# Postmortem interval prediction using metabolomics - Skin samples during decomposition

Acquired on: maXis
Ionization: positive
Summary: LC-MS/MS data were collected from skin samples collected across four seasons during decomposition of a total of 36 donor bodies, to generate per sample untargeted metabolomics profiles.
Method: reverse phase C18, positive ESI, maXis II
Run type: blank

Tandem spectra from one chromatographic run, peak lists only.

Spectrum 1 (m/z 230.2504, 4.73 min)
150.0601=89%
154.0875=85%
197.0079=76%
206.9843=100%
207.0409=73%

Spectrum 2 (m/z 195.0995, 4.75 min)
133.0861=5%
195.1018=100%

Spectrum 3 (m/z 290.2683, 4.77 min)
107.0660=18%
118.0618=27%
135.1189=23%
151.8408=28%
161.0572=17%
191.1495=38%
229.1189=23%
242.2510=28%
247.0778=20%
248.1743=24%
249.1329=23%
271.2199=15%
290.2697=100%

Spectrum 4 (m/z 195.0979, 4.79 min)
85.0668=9%
116.9693=14%
131.0860=9%
133.0632=9%
179.0954=13%
195.1006=100%

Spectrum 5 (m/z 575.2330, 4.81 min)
149.0617=10%
158.0324=11%
212.9813=12%
233.0184=10%
245.1879=9%
259.1726=12%
260.9236=13%
261.0977=25%
261.1230=11%
262.1213=9%
263.1200=10%
329.2270=10%
337.0969=36%
338.1094=21%
365.1397=100%
366.1386=20%
507.2666=11%
537.1272=11%

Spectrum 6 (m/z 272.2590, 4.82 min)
100.0797=18%
152.0710=19%
203.0891=16%
230.8846=18%
254.2522=100%
255.1207=26%
255.2531=36%
256.2504=21%

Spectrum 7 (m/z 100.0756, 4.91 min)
77.3730=8%
100.0782=100%

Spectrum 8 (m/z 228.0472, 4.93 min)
99.1124=20%
111.1101=23%
127.0715=32%
133.0985=17%
142.9746=22%
149.0553=45%
150.0598=28%
171.1159=16%
185.9475=12%
209.1236=20%
209.1661=19%
211.0993=44%
228.0491=100%

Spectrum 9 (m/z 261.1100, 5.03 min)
105.0416=8%
162.0498=10%
200.0911=9%
208.1395=8%
219.9671=9%
225.2103=10%
235.0981=8%
235.1776=8%
235.2570=8%
243.0902=9%
261.1107=100%

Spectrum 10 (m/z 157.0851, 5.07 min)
106.9971=30%
110.1035=24%
157.0860=100%

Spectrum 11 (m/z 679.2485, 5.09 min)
243.0740=3%
248.7989=2%
325.0979=3%
337.1036=71%
337.9241=2%
338.0284=2%
338.1052=7%
364.4072=2%
364.9029=3%
365.1347=100%
365.7096=3%
366.0945=5%
366.1371=33%
367.1377=4%
368.1338=2%

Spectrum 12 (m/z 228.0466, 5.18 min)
85.0969=10%
103.0776=20%
105.0330=33%
106.0383=18%
107.0821=8%
149.0380=23%
149.0624=32%
150.0896=23%
209.1522=25%
211.0888=24%
222.1122=7%
228.0427=100%

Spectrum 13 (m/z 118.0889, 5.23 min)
100.1160=20%
107.3421=7%
118.0874=100%

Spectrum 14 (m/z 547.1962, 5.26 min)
233.0696=24%
234.0895=6%
249.0547=4%
261.0895=4%
319.2097=4%
336.9519=4%
337.0323=3%
337.1074=100%
337.2318=3%
338.1081=24%
339.0746=3%
339.1160=10%
344.1917=3%
365.1338=4%
419.1881=4%
506.1134=4%
510.9189=4%
544.5186=7%

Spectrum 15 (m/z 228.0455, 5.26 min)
102.0158=17%
109.0996=25%
127.1158=22%
149.0637=14%
167.1020=20%
171.0505=12%
186.9642=8%
204.0413=9%
209.1601=12%
211.0941=12%
223.0683=14%
228.0429=100%

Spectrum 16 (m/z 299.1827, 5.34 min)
123.1130=10%
141.1740=15%
147.9639=7%
161.0968=13%
217.1781=7%
223.0491=8%
231.0757=4%
246.1072=9%
247.0814=8%
253.1808=9%
257.2348=16%
262.2098=4%
263.1262=14%
270.0886=7%
280.1997=14%
280.2543=7%
283.2769=13%
299.1844=100%

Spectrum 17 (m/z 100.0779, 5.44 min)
90.9466=15%
100.0755=100%

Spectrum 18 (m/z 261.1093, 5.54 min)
133.0892=35%
149.1320=100%
149.1682=71%
203.0147=58%
209.9585=29%
213.9226=100%
219.1298=58%
220.1731=46%

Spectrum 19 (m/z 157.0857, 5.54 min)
95.0888=100%
110.0973=88%

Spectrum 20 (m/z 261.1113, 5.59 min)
111.0812=8%
196.9598=5%
199.1500=11%
217.1259=6%
247.0836=6%
248.9995=7%
261.1113=100%

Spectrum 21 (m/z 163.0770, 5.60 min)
105.0323=34%
163.0792=100%

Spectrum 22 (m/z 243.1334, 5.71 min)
203.0282=100%
206.0276=57%

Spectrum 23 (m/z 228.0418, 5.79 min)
101.9966=11%
105.0210=32%
128.9359=41%
149.0545=42%
195.0946=31%
211.0370=46%
211.1060=100%

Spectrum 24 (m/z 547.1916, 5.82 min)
197.0841=4%
211.0572=5%
231.0193=5%
233.0815=19%
234.0919=4%
245.9406=4%
269.8048=7%
285.0231=4%
336.3565=5%
337.0395=6%
337.1109=100%
338.0406=5%
338.0965=37%
339.2260=4%
342.7101=4%
511.1950=5%
530.8761=6%
545.3546=4%

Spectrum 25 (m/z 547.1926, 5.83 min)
217.0903=4%
233.0813=19%
251.2045=4%
277.1173=3%
306.2376=5%
312.9251=6%
324.1849=4%
336.9889=5%
337.1046=100%
337.8667=4%
338.0439=10%
338.1133=25%
339.1123=5%
340.1125=4%
365.1526=8%
371.2515=4%
433.1544=4%
508.1116=5%

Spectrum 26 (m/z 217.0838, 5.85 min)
86.0586=84%
105.0368=100%
153.1334=69%
171.1168=100%
197.0219=70%

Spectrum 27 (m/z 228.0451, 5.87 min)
105.0365=33%
113.0057=15%
114.0305=10%
127.0741=21%
149.0589=32%
170.1241=18%
209.1589=15%
209.1993=17%
211.1005=24%
212.1070=14%
228.0435=100%

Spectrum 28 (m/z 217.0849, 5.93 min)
158.1444=5%
175.9157=13%
181.1608=13%
197.0162=17%
198.1564=8%
199.1596=15%
201.1383=18%
215.0286=15%
217.0849=100%

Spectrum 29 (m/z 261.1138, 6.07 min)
183.0791=7%
201.0437=6%
203.0278=3%
207.1378=12%
209.1512=4%
222.0878=5%
245.0723=7%
245.8358=4%
261.1100=100%

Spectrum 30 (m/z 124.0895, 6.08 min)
124.0238=14%
124.0472=13%
124.0652=29%
124.0861=100%

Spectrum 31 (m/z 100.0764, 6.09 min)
98.9804=18%
100.0774=100%
100.1061=27%

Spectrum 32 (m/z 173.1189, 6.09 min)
90.8971=58%
153.9509=61%
156.1092=100%
173.1164=78%

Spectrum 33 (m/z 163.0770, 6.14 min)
105.0375=18%
122.0613=5%
163.0737=100%

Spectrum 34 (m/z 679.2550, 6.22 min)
337.0326=3%
337.1051=63%
338.0636=2%
338.1148=13%
365.0440=3%
365.1371=100%
366.1431=20%
367.1420=2%
493.0600=2%

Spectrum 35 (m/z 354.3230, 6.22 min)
103.0561=13%
123.1251=16%
161.0821=15%
169.1561=10%
313.2701=18%
314.3067=6%
331.3061=100%
332.2969=17%
333.3078=30%
354.3251=45%

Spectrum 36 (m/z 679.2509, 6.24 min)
337.1052=53%
338.1066=11%
365.1366=100%
366.1036=7%
366.1420=25%
386.7154=2%

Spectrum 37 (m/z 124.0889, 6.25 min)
89.0137=6%
107.0641=14%
124.0887=100%

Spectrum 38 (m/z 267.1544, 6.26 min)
115.1165=87%
135.1218=74%
165.1619=87%
213.1214=80%
244.0669=61%
245.0322=100%
247.0575=80%
261.0531=56%

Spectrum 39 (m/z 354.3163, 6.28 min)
113.0796=15%
131.0919=11%
227.1772=14%
230.1461=13%
260.9385=11%
285.1830=12%
290.0349=14%
313.2568=12%
313.2805=15%
314.2790=9%
314.3031=18%
331.0716=11%
331.2938=100%
332.2927=12%
333.2825=19%
349.2654=13%
350.3104=13%
352.2222=20%

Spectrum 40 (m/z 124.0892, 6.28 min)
124.0223=12%
124.0433=32%
124.0848=100%

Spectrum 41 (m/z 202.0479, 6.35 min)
201.0628=10%
202.0499=100%
202.1035=21%
202.1819=12%

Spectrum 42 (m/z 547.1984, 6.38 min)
109.0120=11%
196.8450=5%
233.0696=20%
255.2339=12%
321.1036=7%
336.8684=12%
336.9518=12%
337.1038=100%
338.1046=27%
339.1017=11%
339.1323=10%
342.9190=8%
371.9640=3%
435.6823=4%
492.1061=7%
504.2157=7%
507.0288=13%
526.0085=18%

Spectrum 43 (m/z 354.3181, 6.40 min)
89.0404=11%
114.0734=13%
143.0840=9%
148.0572=12%
195.1000=9%
222.0569=10%
230.1373=12%
233.0661=8%
233.1942=12%
240.0679=13%
299.2737=12%
313.2734=16%
313.3130=22%
331.2662=15%
331.3001=100%
332.3163=18%
333.2834=10%
354.3203=44%

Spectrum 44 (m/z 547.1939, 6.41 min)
209.0891=14%
213.1103=13%
233.0840=31%
233.2735=4%
234.0728=10%
260.8177=10%
291.1966=7%
329.9915=9%
337.0446=13%
337.1043=100%
338.0412=15%
338.1063=29%
339.0959=6%
373.9135=6%
396.4095=5%
454.9261=10%
511.3027=6%
529.3806=7%

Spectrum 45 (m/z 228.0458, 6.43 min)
95.0875=100%
127.1159=80%
149.0599=63%
186.9806=57%

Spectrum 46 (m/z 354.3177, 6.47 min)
93.0400=13%
99.0373=11%
99.0614=13%
107.0528=18%
109.0376=11%
111.1189=12%
113.0276=9%
121.0689=13%
128.0980=10%
131.1004=10%
227.1620=13%
313.2991=20%
314.3082=14%
324.0941=15%
331.3061=100%
332.3034=60%
333.3206=9%
354.3212=43%

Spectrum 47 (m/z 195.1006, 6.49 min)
105.0361=12%
169.0453=7%
195.0967=100%

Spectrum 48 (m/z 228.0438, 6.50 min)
149.0486=10%
176.0984=5%
199.0540=11%
209.1685=13%
211.0604=13%
211.0917=44%
228.0470=100%

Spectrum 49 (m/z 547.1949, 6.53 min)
196.0130=4%
200.9995=11%
219.0615=10%
267.1537=15%
291.0373=6%
302.2505=3%
337.0287=6%
337.1062=100%
337.9192=7%
338.0970=17%
338.1250=16%
391.1731=8%
407.0658=7%
483.2810=8%
511.2026=5%
545.3389=2%

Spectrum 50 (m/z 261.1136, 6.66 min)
132.0447=24%
203.0328=64%
245.2247=100%

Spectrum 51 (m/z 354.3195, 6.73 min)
99.0647=16%
111.1203=13%
113.0823=12%
115.0484=14%
117.0684=12%
125.0775=17%
129.0611=13%
131.0727=29%
149.0759=12%
150.1006=19%
191.1478=11%
313.2623=27%
314.2914=15%
330.7979=16%
331.2323=19%
331.3058=100%
332.2963=31%
333.3316=15%

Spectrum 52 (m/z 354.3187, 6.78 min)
99.0519=6%
99.1149=6%
107.0547=7%
111.0467=5%
111.1144=6%
121.0737=5%
131.0871=7%
132.0868=8%
145.1032=5%
300.2954=5%
313.2889=13%
314.2607=6%
314.3059=7%
331.2758=35%
331.3021=71%
332.3099=19%
333.2993=6%
354.3202=100%

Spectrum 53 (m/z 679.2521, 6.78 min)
284.1488=3%
337.1026=38%
338.0052=2%
338.0448=4%
338.0897=9%
353.2542=3%
365.0183=3%
365.1364=100%
366.0491=3%
366.1332=12%
367.1411=2%
676.1411=2%

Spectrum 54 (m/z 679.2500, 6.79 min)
218.0824=4%
253.1047=2%
272.1452=3%
335.9362=2%
337.1015=65%
338.0357=5%
338.0776=5%
338.1133=15%
353.2590=6%
364.9894=2%
365.1335=100%
366.1372=36%
367.1250=6%
367.2335=2%
368.1423=3%

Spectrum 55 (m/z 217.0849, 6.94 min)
139.1232=13%
217.0864=100%

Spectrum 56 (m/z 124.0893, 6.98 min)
124.0112=15%
124.0249=17%
124.0429=6%
124.0882=100%

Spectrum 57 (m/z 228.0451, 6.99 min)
103.0743=53%
125.0951=69%
127.1096=36%
149.0603=100%
149.1302=42%
153.0812=54%
165.8958=80%
167.1455=77%
211.0990=51%

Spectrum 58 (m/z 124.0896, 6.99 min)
107.0825=11%
124.0893=100%

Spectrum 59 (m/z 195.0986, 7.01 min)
116.9740=19%
190.9910=15%
195.0975=100%

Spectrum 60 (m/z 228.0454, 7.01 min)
96.0436=20%
105.0355=33%
105.0765=22%
149.0616=30%
188.9789=17%
192.1445=20%
194.1551=5%
228.0446=100%

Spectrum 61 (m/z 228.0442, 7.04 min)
105.0359=8%
119.9778=9%
149.0662=10%
181.0006=10%
211.1758=10%
228.0428=100%

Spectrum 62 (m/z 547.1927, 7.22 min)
133.0422=3%
214.0947=3%
233.0560=17%
234.0881=7%
262.9779=12%
265.8199=11%
334.0658=6%
336.1100=9%
337.0331=4%
337.1084=100%
338.0321=9%
338.1165=18%
339.1020=9%
365.1482=10%
387.2716=6%
431.9831=8%
457.2839=12%
527.4476=11%

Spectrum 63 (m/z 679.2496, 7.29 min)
337.1079=65%
338.0589=3%
338.1089=8%
339.1189=2%
365.0610=6%
365.1362=100%
366.0934=4%
366.1413=25%
367.1496=4%
368.1310=3%

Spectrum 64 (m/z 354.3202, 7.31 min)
96.0210=5%
97.0491=5%
113.0797=5%
117.0702=8%
131.0739=5%
177.1349=5%
230.1378=7%
313.2541=10%
313.2880=17%
314.2906=7%
330.2904=5%
331.3028=100%
332.2638=11%
332.3052=31%
333.2732=6%
333.3078=5%
349.3331=6%
354.3163=81%

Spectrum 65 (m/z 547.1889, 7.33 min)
149.9694=5%
161.0932=9%
174.1259=5%
233.0170=13%
233.0714=9%
292.2990=9%
297.2901=5%
320.1265=5%
331.7918=5%
337.1097=100%
338.1007=30%
339.1251=9%
339.3530=6%
348.9067=8%
409.3452=8%
463.2113=10%
545.2174=10%
545.3464=6%

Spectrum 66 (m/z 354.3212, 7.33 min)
77.0020=5%
97.0788=4%
99.0627=4%
113.0811=7%
131.0914=6%
149.1008=8%
205.1701=4%
295.2885=4%
313.2969=20%
314.2833=9%
329.2982=6%
330.3234=4%
331.2263=5%
331.3052=97%
332.3076=26%
333.3113=7%
349.3105=8%
354.3202=100%

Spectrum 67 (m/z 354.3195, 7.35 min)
93.0350=4%
99.0596=4%
109.0975=3%
113.0785=8%
139.1237=3%
222.0636=6%
263.2397=5%
295.2828=4%
313.2459=4%
313.2911=14%
318.0915=4%
331.2347=5%
331.3018=100%
332.2990=22%
333.2955=4%
349.3162=5%
352.3640=4%
354.3164=66%

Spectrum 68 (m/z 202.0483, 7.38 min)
139.1017=14%
162.0161=8%
165.0695=19%
184.0869=8%
202.0452=100%

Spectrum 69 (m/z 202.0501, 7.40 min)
168.2060=9%
202.0512=100%

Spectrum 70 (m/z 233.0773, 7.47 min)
118.7836=100%

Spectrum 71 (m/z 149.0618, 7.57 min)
80.9439=9%
86.9934=11%
98.1213=4%
105.0129=13%
105.0385=19%
149.0601=100%

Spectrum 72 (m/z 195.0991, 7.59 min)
155.0223=14%
174.1489=20%
187.0452=12%
195.1010=100%

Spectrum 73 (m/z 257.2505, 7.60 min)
82.9448=45%
89.0648=100%
101.0632=54%
103.0789=46%
107.0815=55%
117.0681=35%
164.9341=47%
167.1449=44%
177.1563=39%
189.1253=55%
200.8548=69%
201.0889=25%
222.0760=71%
255.0893=13%

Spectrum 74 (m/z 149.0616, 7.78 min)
105.0305=24%
149.0601=100%
